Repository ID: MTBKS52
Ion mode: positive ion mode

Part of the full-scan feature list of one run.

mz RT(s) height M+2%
567.557 1015 4.2e1 -
573.506 1015 2.9e1 -
401.933 1015 2.7e1 -
506.461 1015 2.2e1 -
607.575 1015 5.6e1 -
659.621 1015 4.7e1 -
595.600 1015 4.4e1 -
673.625 1015 4.2e1 -
526.526 1015 4.1e1 -
587.527 1015 3.3e1 -
546.503 1015 3.1e1 -
508.476 1015 3.1e1 -
490.435 1015 2.2e1 -
764.731 1015 2.1e1 -
721.722 1015 2.1e1 -
663.650 1016 5.3e1 -
129.988 1016 3.9e1 -
536.512 1016 4.9e1 -
619.599 1016 4.7e1 -
628.571 1016 4.3e1 -
584.589 1016 2.7e1 -
229.141 1016 2.6e1 -
419.308 1016 2.5e1 -
672.633 1017 5.0e1 -
441.302 1017 4.6e1 -
655.594 1017 3.6e1 -
532.470 1017 2.6e1 -
573.497 1017 2.5e1 -
399.302 1017 2.2e1 -
687.657 1017 2.5e1 -
952.583 1018 4.0e1 -
621.433 1018 4.0e1 -
707.163 1018 3.4e1 -
599.537 1018 2.5e1 -
342.790 1019 4.5e1 -
336.320 1019 4.3e1 -
342.420 1019 9.1e1 -
341.803 1019 6.1e1 -
282.281 1019 6.0e1 -
431.324 1019 5.2e1 -
285.182 1019 2.6e1 -
392.313 1020 9.6e1 -
376.319 1020 8.8e1 -
268.263 1020 7.8e1 -
240.233 1020 7.1e1 -
1274.925 1020 6.1e1 -
193.158 1020 5.6e1 -
212.199 1020 5.0e1 -
390.295 1020 4.5e1 -
209.152 1020 2.8e1 -
184.171 1020 2.6e1 -
1128.478 1020 2.3e1 -
366.331 1020 2.2e1 -
650.663 1020 9.0e1 -
956.596 1020 5.7e1 -
211.171 1020 4.1e1 -
175.148 1020 4.1e1 -
221.177 1020 3.2e1 -
284.182 1021 7.9e1 -
641.569 1021 3.4e1 -
695.610 1021 2.2e1 -
1027.554 1022 9.4e1 -
934.516 1022 6.9e1 -
719.719 1022 2.2e1 -
742.709 1022 2.1e1 -
648.638 1023 7.6e1 -
605.572 1023 6.0e1 -
607.585 1023 5.7e1 -
520.481 1023 4.1e1 -
593.411 1023 3.7e1 -
715.688 1023 2.3e1 -
779.500 1023 2.3e1 -
1067.594 1023 2.2e1 -
853.457 1023 9.1e1 -
893.481 1023 8.8e1 -
596.607 1023 7.8e1 -
636.635 1023 7.8e1 -
602.552 1023 6.8e1 -
630.591 1023 6.3e1 -
621.613 1023 6.0e1 -
651.644 1023 4.6e1 -
603.557 1023 4.4e1 -
724.673 1023 3.4e1 -
664.672 1024 7.2e1 -
568.578 1024 7.2e1 -
652.661 1024 6.4e1 -
554.554 1024 6.2e1 -
635.621 1024 5.7e1 -
647.627 1024 5.7e1 -
540.545 1024 4.9e1 -
627.564 1024 4.5e1 -
553.548 1024 4.2e1 -
915.460 1024 3.4e1 -
572.506 1024 3.3e1 -
928.532 1024 2.6e1 -
1001.517 1024 2.6e1 -
102.128 1024 2.6e1 -
601.548 1024 4.4e1 -
671.620 1024 4.2e1 -
703.691 1024 3.7e1 -
